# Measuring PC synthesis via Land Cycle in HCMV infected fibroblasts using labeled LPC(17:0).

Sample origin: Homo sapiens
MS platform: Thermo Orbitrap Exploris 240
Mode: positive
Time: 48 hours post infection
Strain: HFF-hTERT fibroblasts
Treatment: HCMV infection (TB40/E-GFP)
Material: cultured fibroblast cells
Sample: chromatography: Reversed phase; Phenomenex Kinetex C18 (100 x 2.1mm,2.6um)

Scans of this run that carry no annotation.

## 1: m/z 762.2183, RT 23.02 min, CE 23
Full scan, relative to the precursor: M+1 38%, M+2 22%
strong (>30%): 184.0737 301.0609 577.5161
medium (5-30%): 98.0852 188.8250 299.0633 404.8339 633.1022

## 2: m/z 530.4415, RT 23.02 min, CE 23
strong (>30%): 115.1545 122.9345 168.9691 175.1672 268.1085 294.8229 519.8572

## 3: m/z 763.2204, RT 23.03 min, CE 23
strong (>30%): 92.8759 190.2109 235.7508 259.1016 593.0023

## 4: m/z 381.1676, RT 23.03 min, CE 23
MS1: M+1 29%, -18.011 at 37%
strong (>30%): 381.1672
medium (5-30%): 53.9224 95.0226 116.1286 193.1028 254.9098 255.0526 330.9612 334.7076
weak (<5%): 166.8453 199.1923

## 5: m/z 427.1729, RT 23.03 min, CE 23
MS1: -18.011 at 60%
strong (>30%): 427.1727
medium (5-30%): 228.0778 229.2363 291.8506

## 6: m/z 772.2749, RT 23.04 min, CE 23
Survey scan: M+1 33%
strong (>30%): 80.9480 101.0291 191.8949 222.0523 369.1213 438.0585

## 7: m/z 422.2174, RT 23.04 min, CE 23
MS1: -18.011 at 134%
strong (>30%): 53.1814 67.8370 102.7921 111.4182 131.6236 274.9402 342.0855

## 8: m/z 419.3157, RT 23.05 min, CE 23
strong (>30%): 54.8899 59.2938 59.8104 60.1151 63.4566 98.8655 122.5487 149.5441 200.8501

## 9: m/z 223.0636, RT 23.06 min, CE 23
strong (>30%): 223.0638
medium (5-30%): 59.0004 67.0374 139.0853 141.1228 200.2185

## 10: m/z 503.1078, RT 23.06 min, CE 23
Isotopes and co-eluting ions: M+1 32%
strong (>30%): 149.0447 299.0608 359.0294 413.8484 415.0374
medium (5-30%): 155.0352 281.0521

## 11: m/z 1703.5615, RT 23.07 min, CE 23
strong (>30%): 169.6317 202.0656 202.0887 368.7610 415.5583 552.2905 595.4517 1605.2540

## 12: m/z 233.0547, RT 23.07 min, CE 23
strong (>30%): 233.0544
medium (5-30%): 100.1189 112.1337 151.1844

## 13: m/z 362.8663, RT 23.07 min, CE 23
strong (>30%): 53.0421 59.0105 223.1815 233.0549 294.8794 334.9390

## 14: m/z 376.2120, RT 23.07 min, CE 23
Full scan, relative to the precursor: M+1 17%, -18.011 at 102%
strong (>30%): 78.8690 80.0988 153.0743 225.1414 227.0780 238.9258

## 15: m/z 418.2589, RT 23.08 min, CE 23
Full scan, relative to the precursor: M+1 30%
strong (>30%): 67.9831 148.8767 190.7763 201.0752 300.0851

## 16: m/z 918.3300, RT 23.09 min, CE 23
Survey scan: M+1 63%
strong (>30%): 210.9140 218.1114 254.2193 340.7300 673.5795 673.7565 805.0787 865.5604

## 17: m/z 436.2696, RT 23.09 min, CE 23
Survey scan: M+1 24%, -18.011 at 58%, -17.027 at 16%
strong (>30%): 70.9356 97.0535 168.9844 176.0246 287.9716

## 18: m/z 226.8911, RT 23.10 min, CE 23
strong (>30%): 53.2975 59.6519 63.5935 124.2832 151.2638 164.8143 226.8912

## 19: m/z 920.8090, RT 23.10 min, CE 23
strong (>30%): 243.0976 307.8718 330.3117 638.0459

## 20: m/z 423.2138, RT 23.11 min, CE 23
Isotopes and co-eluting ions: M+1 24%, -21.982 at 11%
strong (>30%): 423.2141
medium (5-30%): 202.0657 346.9525 404.2261 406.3590 408.8128

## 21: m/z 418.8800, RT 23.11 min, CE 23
strong (>30%): 229.7743 257.2294 268.8454 285.2773 293.0545 308.7543

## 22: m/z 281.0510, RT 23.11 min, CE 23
strong (>30%): 97.9582 146.0847 173.0175 222.7832 270.2567 281.0495

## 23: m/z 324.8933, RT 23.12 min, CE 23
strong (>30%): 55.1163 57.4413 92.3718 118.9964

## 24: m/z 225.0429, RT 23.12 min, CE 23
strong (>30%): 62.0251 80.9448 172.0299 217.7691 225.0432
medium (5-30%): 78.0938

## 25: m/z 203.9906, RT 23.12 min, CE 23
strong (>30%): 203.9907
medium (5-30%): 86.8660 165.8260

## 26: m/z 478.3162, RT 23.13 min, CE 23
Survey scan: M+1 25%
strong (>30%): 56.8502 101.7075 104.0816 114.4644 134.9201 136.7600 186.4329 213.6103 238.7178

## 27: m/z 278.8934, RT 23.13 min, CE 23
strong (>30%): 60.0021 95.1051 145.8375 238.7269

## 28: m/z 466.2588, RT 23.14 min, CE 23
strong (>30%): 72.0223 97.0480 202.0657 208.2201 217.7586 247.0469 337.8316 363.9078 383.2869

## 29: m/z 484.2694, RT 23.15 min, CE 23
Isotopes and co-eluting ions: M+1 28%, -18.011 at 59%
strong (>30%): 203.0852 484.2759
medium (5-30%): 97.9262 117.0354 159.8920 163.0319 171.2130 360.2300

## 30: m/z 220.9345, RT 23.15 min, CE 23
strong (>30%): 90.9766
medium (5-30%): 74.9555 77.1019 84.9596 89.0014 106.0081 131.1481

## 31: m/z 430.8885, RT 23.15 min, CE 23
strong (>30%): 69.9989 95.0036 147.0192 409.0387

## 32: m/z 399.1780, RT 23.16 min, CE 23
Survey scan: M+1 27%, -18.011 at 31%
strong (>30%): 399.1777
weak (<5%): 56.9728 77.9754 309.6863

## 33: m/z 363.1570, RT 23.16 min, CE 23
strong (>30%): 363.1567
medium (5-30%): 53.2225 62.7729 87.2548 102.5533 115.5737 225.6853 233.0544 266.9807 277.4845

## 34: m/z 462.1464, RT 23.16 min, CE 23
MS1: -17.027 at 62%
strong (>30%): 106.0180 179.8013 228.9299 331.8441 455.2241

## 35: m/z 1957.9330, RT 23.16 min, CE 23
strong (>30%): 154.4563 171.6091 194.9059 784.8055 1022.7125 1435.4253 1925.2933

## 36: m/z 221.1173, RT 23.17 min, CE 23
strong (>30%): 90.9767 221.1171
medium (5-30%): 82.0997 115.0723 119.0030

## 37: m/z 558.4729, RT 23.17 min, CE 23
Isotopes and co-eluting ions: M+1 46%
strong (>30%): 89.8730 148.8259 244.0395 341.8227 452.7903

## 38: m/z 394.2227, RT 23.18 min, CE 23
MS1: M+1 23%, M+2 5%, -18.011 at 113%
strong (>30%): 70.9220 182.8056 213.1629 228.0050 277.0735 296.9604 312.2253

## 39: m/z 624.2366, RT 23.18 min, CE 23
strong (>30%): 108.9159 239.0952 242.9662 364.8510 445.7944 528.4061 567.6793

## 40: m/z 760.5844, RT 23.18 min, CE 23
strong (>30%): 184.0734 299.0619 300.0630 301.0602 355.0701 417.0353 431.0855 505.1065
medium (5-30%): 107.9669 149.0457 165.1417 167.0551 221.0845 229.2231 239.0953 281.0517 282.0530 295.1031 341.2682 356.0716 357.0677 359.0291 360.0316 361.0264 416.0361 429.0912 430.0892 504.1122

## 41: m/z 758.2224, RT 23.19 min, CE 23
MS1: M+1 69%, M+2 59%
strong (>30%): 299.0616 355.0699 415.0366 429.0887 503.1072
medium (5-30%): 149.0452 167.0552 202.0655 221.0848 225.0432 239.0957 281.0507 295.1037 341.0179 359.0285 475.0039 758.2184
weak (<5%): 158.0678 171.8647 232.2940 380.2242

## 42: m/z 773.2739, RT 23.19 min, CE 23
strong (>30%): 88.9788 136.1133 353.3489 369.1221 369.3380 376.1249 417.4910 423.2463

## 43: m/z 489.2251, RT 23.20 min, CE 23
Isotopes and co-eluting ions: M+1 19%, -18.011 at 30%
strong (>30%): 489.2248
medium (5-30%): 86.1184 297.9201 349.3157 425.2755

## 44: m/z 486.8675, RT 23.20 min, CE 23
strong (>30%): 137.8234 177.0867 190.0098 275.0587 430.0710 461.8026

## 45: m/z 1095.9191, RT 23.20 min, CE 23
strong (>30%): 157.9872 456.3641 500.5372 566.2438 662.3761 856.9825 1070.2592

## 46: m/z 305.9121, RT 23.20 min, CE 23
strong (>30%): 50.6998 58.0417 60.3965 63.1870 65.4955 74.6901 74.7393 87.4802 103.1962 103.5588 104.4721 112.5371 126.1698 132.7661 139.6324 169.4462 217.8725

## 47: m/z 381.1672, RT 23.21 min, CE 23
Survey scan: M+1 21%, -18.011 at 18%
strong (>30%): 381.1671
medium (5-30%): 71.9702 88.9782 124.9092 328.1227
weak (<5%): 52.9701 58.0835

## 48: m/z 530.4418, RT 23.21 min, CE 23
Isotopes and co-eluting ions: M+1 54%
strong (>30%): 90.0812 94.0305 112.9076 113.9116 159.1148 198.8615 204.0279 392.0867 492.6817

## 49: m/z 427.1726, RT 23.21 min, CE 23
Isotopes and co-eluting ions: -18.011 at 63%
strong (>30%): 427.1733
medium (5-30%): 54.9437 73.9718 89.9706 104.1225 107.8662 351.8959

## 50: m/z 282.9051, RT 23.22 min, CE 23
strong (>30%): 89.1079 180.0633 182.9541

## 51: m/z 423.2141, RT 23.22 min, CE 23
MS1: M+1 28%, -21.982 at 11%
strong (>30%): 95.0641 113.0615 125.1148 125.1209 227.8278 356.8496
